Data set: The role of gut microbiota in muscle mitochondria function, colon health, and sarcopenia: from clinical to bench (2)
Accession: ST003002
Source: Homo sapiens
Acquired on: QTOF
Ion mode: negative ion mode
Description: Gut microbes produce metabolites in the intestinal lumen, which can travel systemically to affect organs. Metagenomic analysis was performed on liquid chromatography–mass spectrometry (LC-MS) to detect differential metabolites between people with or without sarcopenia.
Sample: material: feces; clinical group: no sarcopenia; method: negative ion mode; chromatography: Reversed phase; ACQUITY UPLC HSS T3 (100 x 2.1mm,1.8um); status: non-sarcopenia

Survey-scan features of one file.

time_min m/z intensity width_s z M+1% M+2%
7.58 987.452 2.5e2 3 - - -
7.59 436.336 6.8e2 3 - - -
7.59 410.221 6.4e2 3 - - -
7.59 526.157 5.8e2 3 - - -
7.59 374.244 5.6e2 2 - - -
7.59 499.329 4.7e2 2 - - -
7.59 434.266 3.8e2 2 - - -
7.59 650.865 3.3e2 7 - - -
7.59 239.129 1.0e3 4 - - -
7.59 572.183 9.5e2 14 - - -
7.59 571.166 5.5e2 5 - - -
7.60 569.208 6.8e2 5 - - -
7.60 195.138 3.3e2 2 - - -
7.60 768.861 3.2e2 15 - - -
7.61 496.300 5.9e2 4 - - -
7.61 347.198 5.6e2 4 - - -
7.61 403.224 5.2e2 4 - - -
7.61 591.189 4.1e2 8 - - -
7.62 265.180 1.3e3 3 - - -
7.62 301.157 6.4e2 3 - - -
7.62 238.078 3.1e2 3 - - -
7.62 374.217 2.7e2 4 - - -
7.63 451.301 5.1e2 4 - - -
7.64 495.226 4.0e2 15 - - -
7.64 578.199 3.6e2 8 - - -
7.64 222.829 2.8e2 5 - - -
7.64 424.245 1.4e3 4 - - -
7.64 571.176 9.6e2 4 - - -
7.64 550.109 9.3e2 5 1 34 103
7.64 241.793 7.6e2 19 - - -
7.64 475.245 6.2e2 11 - - -
7.64 143.868 5.9e2 19 - - -
7.64 172.884 5.8e2 17 - - -
7.64 178.834 4.3e2 26 - - -
7.64 537.227 3.6e2 2 - - -
7.64 499.916 3.3e2 13 - - -
7.64 550.231 2.6e2 3 - - -
7.65 495.330 7.9e2 15 - - -
7.65 161.914 7.5e2 4 - - -
7.65 960.583 7.2e2 2 1 47 -
7.65 801.525 6.3e2 2 - - -
7.65 447.227 6.3e2 4 - - -
7.65 243.790 5.1e2 43 - - -
7.65 176.837 4.6e2 33 - - -
7.65 509.205 4.6e2 3 - - -
7.65 488.331 4.1e2 2 - - -
7.65 574.174 4.0e2 2 - - -
7.65 145.865 4.0e2 38 - - -
7.65 509.308 3.1e2 7 - - -
7.66 524.312 1.1e3 4 1 33 33
7.66 485.256 8.1e2 6 1 35 -
7.66 416.290 5.3e2 4 - - -
7.66 553.206 3.9e2 2 - - -
7.66 97.932 3.4e2 3 - - -
7.66 554.107 3.2e2 3 - - -
7.68 60.988 3.0e2 7 - - -
7.68 199.902 2.7e2 3 - - -
7.69 721.428 3.1e2 5 - - -
7.69 169.159 6.7e2 20 - - -
7.69 385.205 4.7e2 5 - - -
7.71 223.170 3.4e2 3 - - -
7.72 474.221 1.4e3 2 - - -
7.72 509.256 9.4e2 8 - - -
7.72 374.217 4.2e2 3 - - -
7.73 449.172 1.6e3 3 1 23 40
7.73 59.015 9.2e2 5 - - -
7.73 376.233 7.2e2 4 - - -
7.73 472.063 2.9e2 2 - - -
7.74 437.340 9.1e2 4 1 35 -
7.74 349.211 5.2e2 3 - - -
7.74 436.335 1.7e3 3 - - -
7.74 407.218 7.6e2 3 - - -
7.74 293.175 4.4e2 3 - - -
7.74 472.313 4.3e2 3 - - -
7.74 468.307 4.1e2 2 - - -
7.74 510.259 3.9e2 4 - - -
7.74 117.020 3.4e2 14 - - -
7.74 469.310 2.6e2 3 - - -
7.75 499.329 7.5e2 4 - - -
7.75 436.247 3.8e2 2 - - -
7.77 449.325 6.6e2 3 - - -
7.77 556.347 3.6e2 4 - - -
7.78 493.357 1.1e3 4 - - -
7.78 494.360 5.9e2 3 - - -
7.78 230.184 5.5e2 33 - - -
7.78 495.277 5.1e2 31 - - -
7.78 169.123 4.2e2 2 - - -
7.78 511.316 3.8e2 5 - - -
7.78 194.928 3.3e2 29 - - -
7.78 193.815 2.9e2 13 - - -
7.79 496.301 1.9e3 3 - - -
7.79 471.136 1.9e3 3 1 24 -
7.79 447.310 1.6e3 4 1 36 -
7.79 215.165 9.0e2 4 - - -
7.79 548.093 5.4e2 3 - - -
7.79 469.255 5.0e2 2 - - -
7.79 550.092 4.3e2 3 - - -
7.79 510.306 4.1e2 4 - - -
7.79 423.229 1.7e3 3 1 28 32
7.79 261.112 8.7e2 3 - - -
7.79 483.286 7.6e2 5 - - -
7.79 775.512 6.5e2 2 - - -
7.79 483.240 4.9e2 6 - - -
7.79 447.274 3.6e2 3 - - -
7.79 137.892 3.3e2 4 - - -
7.79 171.104 3.0e2 4 - - -
7.80 438.261 8.7e2 3 - - -
7.80 493.314 2.9e2 4 - - -
7.81 347.198 1.1e3 8 - - -
7.81 178.834 3.8e2 7 - - -
7.82 211.946 4.9e2 25 - - -
7.82 472.063 3.2e2 3 - - -
7.82 277.770 2.6e2 5 - - -
7.83 192.958 6.2e2 28 - - -
7.84 349.213 9.5e2 3 - - -
7.84 376.233 6.4e2 3 - - -
7.84 397.204 1.9e3 7 1 27 -
7.84 219.977 1.9e3 41 - - -
7.85 119.948 3.1e2 5 - - -
7.86 257.819 1.1e3 33 - - -
7.86 173.013 2.5e2 4 - - -
7.87 425.245 9.4e2 3 - - -
7.87 452.264 6.6e2 3 - - -
7.87 270.974 3.3e2 3 - - -
7.87 101.002 3.3e2 13 - - -
7.87 650.865 2.7e2 9 - - -
7.88 227.165 1.1e3 40 - - -
7.88 417.264 6.5e2 3 - - -
7.88 427.178 4.2e2 6 - - -
7.88 97.932 3.0e2 9 - - -
7.89 406.125 7.4e2 3 - - -
7.89 770.861 3.1e2 4 - - -
7.90 442.101 1.8e3 3 1 31 44
7.90 141.016 6.8e2 35 - - -
7.90 566.966 5.9e2 2 - - -
7.90 520.116 5.0e2 2 - - -
7.90 568.963 4.6e2 2 - - -
7.90 117.020 3.2e2 3 - - -
7.90 98.956 3.1e2 7 - - -
7.91 516.307 4.3e2 6 - - -
7.92 484.301 7.7e2 4 - - -
7.92 555.334 4.6e2 21 - - -
7.92 378.248 4.3e2 3 - - -
7.92 351.229 4.0e2 3 - - -
7.92 476.216 3.5e2 6 - - -
7.92 768.861 3.2e2 47 - - -
7.93 553.318 7.3e2 5 1 36 -
7.93 929.450 5.3e2 4 - - -
7.93 197.962 3.6e2 28 - - -
7.93 931.459 3.0e2 3 - - -
7.93 909.479 2.8e2 4 - - -
7.94 538.207 2.0e3 8 1 29 -
7.94 515.303 1.2e3 7 - - -
7.94 511.188 6.0e2 6 - - -
7.94 465.229 4.3e2 6 - - -
7.94 907.467 3.6e2 4 - - -
7.95 475.212 9.3e2 9 - - -
7.95 553.154 4.1e2 7 - - -
7.99 347.198 9.4e2 3 - - -
7.99 634.888 3.5e2 56 - - -
7.99 199.902 3.2e2 4 - - -
7.99 463.305 3.1e2 3 - - -
7.99 512.368 4.3e2 2 - - -
7.99 277.769 3.3e2 3 - - -
8.00 485.256 8.8e2 5 - - -
8.00 117.020 2.6e2 5 - - -
8.01 499.307 5.9e2 11 - - -
8.01 450.261 3.4e2 6 - - -
8.01 361.237 3.1e2 2 - - -
8.02 245.895 1.1e3 32 - - -
8.02 222.952 1.0e3 35 - - -
8.02 401.264 8.6e2 3 - - -
8.02 201.025 5.7e2 33 - - -
8.02 101.002 3.4e2 3 - - -
8.03 98.957 3.3e2 5 - - -
8.03 197.906 7.7e2 41 - - -
8.03 145.865 4.3e2 13 - - -
8.03 499.916 3.3e2 19 - - -
8.03 523.237 2.9e2 3 - - -
8.05 270.975 2.8e2 3 - - -
8.06 195.933 5.4e2 38 - - -
8.07 263.165 6.8e2 2 - - -
8.07 650.866 2.8e2 2 - - -
8.07 309.207 2.8e2 2 - - -
8.08 198.907 4.1e2 33 - - -
8.08 185.154 1.4e3 19 - - -
8.08 556.187 3.3e2 7 - - -
8.08 491.196 2.9e2 2 - - -
8.11 495.366 4.6e2 3 - - -
8.11 554.122 4.4e2 3 - - -
8.11 573.193 3.9e2 2 - - -
8.11 487.271 3.7e2 3 - - -
8.11 471.323 3.6e2 2 - - -
8.12 552.125 5.1e2 2 - - -
8.12 473.287 5.1e2 3 - - -
8.12 449.241 4.1e2 2 - - -
8.12 452.217 3.9e2 3 - - -
8.13 101.002 3.8e2 9 - - -
8.13 495.277 3.0e2 7 - - -
8.13 523.361 2.7e2 6 - - -
8.13 497.257 4.1e2 3 - - -
8.14 476.275 1.4e3 2 - - -
8.14 538.188 8.8e2 4 - - -
8.14 241.181 6.7e2 20 - - -
8.14 523.238 5.8e2 4 - - -
8.15 405.240 1.6e3 3 1 23 42
8.15 432.259 1.2e3 3 - - -
8.15 429.283 1.1e3 4 - - -
8.15 241.216 7.7e2 3 - - -
8.15 894.512 6.9e2 3 - - -
8.15 490.351 5.3e2 3 - - -
8.15 557.314 3.2e2 2 - - -
8.15 195.768 2.8e2 4 - - -
8.17 523.308 1.9e3 6 - - -
8.18 103.977 6.0e2 54 - - -
8.18 364.938 3.7e2 60 - - -
8.18 117.020 3.7e2 6 - - -
8.19 524.311 6.1e2 7 - - -
8.19 183.175 4.9e2 32 - - -
8.19 311.222 3.9e2 3 - - -
8.19 400.232 3.8e2 5 - - -
8.19 98.956 2.8e2 4 - - -
8.20 257.212 5.0e2 6 - - -
8.20 244.199 3.2e2 6 - - -
8.21 378.248 1.9e3 3 1 21 -
8.21 351.229 1.8e3 3 1 22 32
8.21 538.206 3.8e2 2 - - -
8.22 309.206 9.0e2 6 - - -
8.22 553.214 4.5e2 4 - - -
8.23 540.222 1.4e3 10 1 26 -
8.23 556.186 5.4e2 5 - - -
8.23 555.170 4.9e2 10 - - -
8.23 933.478 3.8e2 4 - - -
8.23 911.498 3.2e2 3 - - -
8.24 477.228 1.8e3 13 1 29 -
8.24 376.234 5.9e2 2 - - -
8.24 285.207 3.2e2 3 - - -
8.25 473.287 5.8e2 2 - - -
8.25 349.215 5.3e2 3 - - -
8.25 102.924 3.2e2 3 - - -
8.25 284.931 3.0e2 7 - - -
8.25 650.865 2.7e2 10 - - -
8.26 449.243 1.0e3 5 - - -
8.26 516.149 6.7e2 3 - - -
8.26 884.517 3.2e2 3 - - -
8.26 101.925 2.9e2 9 - - -
8.27 216.880 1.2e3 5 - - -
8.27 552.125 9.4e2 3 1 30 104
8.27 218.877 8.7e2 3 - - -
8.27 170.887 8.0e2 7 - - -
8.27 145.865 5.2e2 4 - - -
8.27 518.147 3.8e2 3 - - -
8.27 523.362 3.0e2 7 - - -
8.28 573.194 9.8e2 5 - - -
8.28 494.215 8.7e2 4 - - -
8.28 575.191 4.2e2 4 - - -
8.28 495.329 3.5e2 4 - - -
8.28 490.218 6.3e2 3 - - -
8.28 821.530 5.6e2 3 - - -
8.28 511.234 3.7e2 5 - - -
8.29 496.410 3.9e2 2 - - -
8.29 487.271 2.6e2 4 - - -
8.30 512.280 3.9e2 3 - - -
8.30 60.988 3.0e2 5 - - -
8.31 431.264 6.9e2 5 - - -
8.31 511.308 4.8e2 6 - - -
8.31 505.276 3.8e2 4 - - -
8.31 403.223 3.1e2 3 - - -
8.31 828.625 3.1e2 2 - - -
8.33 850.607 9.2e2 2 1 67 -
8.33 216.853 5.8e2 6 - - -
8.33 495.277 4.9e2 8 - - -
8.33 591.135 3.2e2 4 - - -
8.33 390.228 3.1e2 16 - - -
8.34 161.914 1.8e3 5 - - -
8.34 435.329 1.0e3 4 - - -
8.34 896.663 7.6e2 2 1 46 -
8.34 895.658 7.4e2 3 - - -
8.34 597.176 3.1e2 2 - - -
8.35 534.266 1.1e3 3 - - -
8.35 535.265 7.6e2 3 - - -
8.35 779.543 7.2e2 2 - - -
8.35 534.302 6.7e2 3 1 48 -
8.35 914.570 6.3e2 3 1 61 -
8.35 498.323 5.9e2 4 - - -
8.35 475.313 5.4e2 2 - - -
8.35 378.248 5.2e2 3 - - -
8.35 351.231 4.9e2 2 - - -
8.36 550.328 1.7e3 3 1 47 -
8.36 521.313 1.4e3 4 1 54 -
8.36 315.253 1.0e3 3 - - -
8.36 845.520 6.5e2 5 1 70 -
8.36 275.201 5.7e2 2 - - -
8.36 329.188 5.5e2 3 - - -
8.36 171.139 4.7e2 2 - - -
8.36 494.294 4.3e2 3 - - -
8.37 473.288 3.8e2 8 - - -
8.37 503.261 3.0e2 2 - - -
8.37 138.890 2.9e2 4 - - -
8.38 183.175 3.8e2 10 - - -
8.40 243.790 3.2e2 5 - - -
8.40 650.865 3.0e2 5 - - -
8.41 257.819 3.9e2 12 - - -
8.42 241.793 4.8e2 42 - - -
8.42 229.180 3.8e2 3 - - -
8.42 102.924 2.6e2 4 - - -
8.43 160.842 1.9e3 47 - - -
8.43 162.839 1.7e3 40 - - -
8.43 185.154 1.7e3 13 - - -
8.43 222.952 7.7e2 20 - - -
8.43 219.845 4.5e2 17 - - -
8.43 219.977 1.4e3 17 - - -
8.43 511.272 1.3e3 5 1 38 -
8.43 209.948 1.2e3 14 - - -
8.43 454.233 1.2e3 10 - - -
8.43 201.025 4.5e2 14 - - -
8.43 159.940 3.6e2 7 - - -
8.43 192.958 3.3e2 4 - - -
8.44 59.015 5.0e2 14 - - -
8.44 244.199 4.0e2 14 - - -
8.45 315.252 4.1e2 2 - - -
8.46 383.326 7.4e2 4 - - -
8.46 225.926 6.9e2 12 - - -
8.46 446.322 3.8e2 3 - - -
8.47 255.821 4.6e2 10 - - -
8.48 164.836 6.2e2 25 - - -
8.48 433.330 4.7e2 4 - - -
8.48 407.255 3.5e2 2 - - -
8.48 500.912 3.2e2 7 - - -
8.48 295.227 1.1e3 3 - - -
8.48 345.182 7.5e2 4 - - -
8.48 511.308 5.3e2 7 - - -
8.48 372.202 4.9e2 7 - - -
8.48 102.924 3.3e2 7 - - -
8.48 523.236 3.3e2 3 - - -
8.48 422.266 3.2e2 2 - - -
8.48 513.203 2.7e2 6 - - -
8.49 512.321 1.8e3 3 1 47 -
8.49 217.003 1.7e3 15 - - -
8.49 485.302 1.6e3 3 1 35 38
8.49 905.579 1.3e3 4 1 52 -
8.49 221.843 2.7e2 4 - - -
8.50 416.283 3.6e2 2 - - -
8.51 195.933 3.4e2 8 - - -
8.52 269.212 6.8e2 4 - - -
8.53 141.017 5.0e2 14 - - -
8.53 172.884 3.3e2 8 - - -
8.53 291.196 6.0e2 5 - - -
8.53 192.958 3.0e2 3 - - -
8.54 504.367 1.1e3 4 1 34 -
8.54 567.362 5.7e2 3 - - -
8.55 373.197 5.5e2 3 - - -
8.55 201.802 5.2e2 37 - - -
8.56 335.222 1.5e3 3 - - -
8.56 371.198 1.4e3 3 - - -
8.56 449.214 1.3e3 3 - - -
8.56 791.473 6.6e2 2 - - -
8.56 452.276 4.5e2 2 - - -
8.57 197.963 3.9e2 14 - - -
8.57 60.988 3.8e2 37 - - -
8.57 499.307 3.5e2 8 - - -
8.57 396.202 2.8e2 3 - - -
8.59 400.305 1.0e3 3 - - -
8.59 160.936 3.0e2 7 - - -
8.60 465.230 3.9e2 6 - - -
8.61 509.256 6.4e2 4 - - -
8.61 515.204 6.3e2 5 - - -
8.62 871.532 1.5e3 3 1 47 -
8.62 523.308 1.1e3 4 1 28 -
8.62 495.276 5.0e2 8 - - -
8.62 555.332 4.6e2 6 - - -
8.62 634.888 3.6e2 15 - - -
8.62 513.204 3.5e2 15 - - -
8.62 551.302 3.2e2 3 - - -
8.62 478.276 3.1e2 2 - - -
8.62 159.939 3.0e2 3 - - -
8.63 197.190 3.0e2 15 - - -
8.63 500.912 2.6e2 5 - - -
8.64 435.249 1.2e3 3 1 40 -
8.64 515.303 8.8e2 3 - - -
8.64 291.196 4.4e2 3 - - -
8.64 828.505 3.3e2 2 - - -
8.65 216.880 6.3e2 37 - - -
8.65 514.337 6.2e2 3 - - -
8.65 949.451 5.2e2 11 1 72 -
8.65 172.884 3.3e2 9 - - -
8.66 553.212 9.1e2 10 1 33 -
8.66 216.853 8.6e2 19 - - -
8.66 477.137 3.5e2 4 - - -
8.67 170.887 4.7e2 34 - - -
8.68 331.204 1.3e3 4 - - -
8.69 333.202 4.8e2 4 - - -
8.69 552.202 4.7e2 3 - - -
8.69 377.228 4.6e2 3 - - -
8.70 314.232 5.1e2 2 - - -
8.71 311.222 6.0e2 4 - - -
8.71 218.876 4.9e2 38 - - -
8.71 557.176 4.5e2 15 - - -
8.72 212.910 3.1e2 10 - - -
8.74 812.532 4.2e2 2 - - -
